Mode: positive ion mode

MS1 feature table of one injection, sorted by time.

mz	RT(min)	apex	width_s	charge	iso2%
551.547	15.42	1.7e1	2	-	-
100.956	15.42	1.4e1	7	-	-
285.915	15.42	1.2e1	5	-	-
693.713	15.42	9.0e0	9	-	-
124.093	15.42	8.1e0	5	-	-
562.529	15.43	2.8e1	6	-	-
609.607	15.43	1.9e1	4	-	-
504.445	15.43	1.1e1	4	-	-
145.957	15.44	3.4e1	3	-	-
540.547	15.44	2.7e1	5	-	-
632.607	15.44	2.0e1	4	-	-
672.655	15.44	1.6e1	4	-	-
302.904	15.44	1.5e1	4	-	-
383.285	15.44	9.1e0	5	-	-
165.992	15.45	3.7e1	15	-	-
634.619	15.45	2.8e1	4	-	-
522.503	15.45	2.6e1	5	-	-
536.519	15.46	3.4e1	11	-	-
594.599	15.46	3.0e1	9	-	-
541.215	15.46	2.8e1	4	1	-
498.504	15.46	2.4e1	4	-	-
518.480	15.46	1.5e1	6	-	-
182.193	15.46	1.4e1	5	-	-
240.896	15.46	1.0e1	5	-	-
562.545	15.47	3.5e1	7	-	-
552.559	15.47	3.2e1	8	-	-
610.638	15.47	2.3e1	8	-	-
112.088	15.47	1.5e1	5	-	-
506.490	15.47	1.2e1	6	-	-
544.493	15.47	1.1e1	7	-	-
680.703	15.48	8.1e0	6	-	-
566.565	15.48	3.4e1	14	-	-
286.913	15.48	2.7e1	6	-	-
551.541	15.48	2.0e1	6	-	-
223.995	15.49	5.4e1	20	-	-
525.535	15.49	1.4e1	4	-	-
471.235	15.49	1.4e1	3	-	-
528.553	15.49	1.0e1	4	-	-
608.610	15.50	2.8e1	6	-	-
609.603	15.50	1.2e1	6	-	-
117.958	15.50	1.1e1	4	-	-
167.989	15.50	1.1e1	6	-	-
578.568	15.51	3.7e1	11	-	-
526.531	15.51	2.3e1	4	-	-
494.800	15.51	1.3e1	4	-	-
641.139	15.51	1.1e1	4	-	-
105.951	15.51	9.1e0	2	-	-
524.519	15.52	2.8e1	6	-	-
633.637	15.52	1.9e1	6	-	-
658.619	15.52	1.6e1	4	-	-
587.531	15.52	1.2e1	7	-	-
603.558	15.52	1.1e1	3	-	-
660.644	15.53	2.4e1	10	-	-
575.546	15.53	1.3e1	8	-	-
619.610	15.53	1.3e1	5	-	-
580.223	15.53	7.8e0	4	-	-
250.173	15.53	7.1e0	5	-	-
604.581	15.53	3.4e1	3	-	-
594.611	15.53	3.1e1	3	-	-
142.990	15.54	2.7e1	6	-	-
534.507	15.54	2.2e1	9	-	-
715.206	15.54	2.0e1	7	-	-
244.886	15.54	1.9e1	11	-	-
642.601	15.54	1.5e1	5	-	-
157.091	15.54	1.1e1	3	-	-
560.525	15.55	2.1e1	4	-	-
505.261	15.55	1.7e1	5	-	-
927.260	15.55	1.5e1	6	-	-
546.512	15.55	1.4e1	5	-	-
313.913	15.55	1.3e1	5	-	-
183.965	15.55	1.3e1	7	-	-
590.576	15.56	3.2e1	6	-	-
582.603	15.56	2.7e1	4	-	-
593.284	15.56	2.5e1	6	-	-
471.256	15.56	1.7e1	5	-	-
594.295	15.56	1.2e1	4	-	-
102.507	15.56	9.1e0	8	-	-
645.629	15.57	1.8e1	4	-	-
125.971	15.57	7.1e0	5	-	-
146.985	15.58	2.9e1	6	-	-
658.641	15.58	1.9e1	3	-	-
656.626	15.58	1.7e1	4	-	-
617.575	15.58	1.5e1	2	-	-
467.272	15.58	9.1e0	4	-	-
186.985	15.59	4.7e1	3	-	-
552.559	15.59	3.6e1	5	-	-
622.629	15.59	2.8e1	4	-	-
616.597	15.59	2.6e1	6	-	-
453.790	15.59	2.3e1	4	-	-
662.662	15.59	2.1e1	9	-	-
682.628	15.59	1.1e1	4	-	-
484.516	15.59	9.1e0	6	-	-
564.545	15.59	3.9e1	6	-	-
650.668	15.59	2.8e1	8	-	-
588.550	15.59	2.7e1	3	-	-
510.500	15.59	2.4e1	4	-	-
100.962	15.59	1.6e1	8	-	-
538.533	15.60	3.9e1	6	-	-
576.554	15.60	3.9e1	3	-	-
568.585	15.60	2.7e1	6	-	-
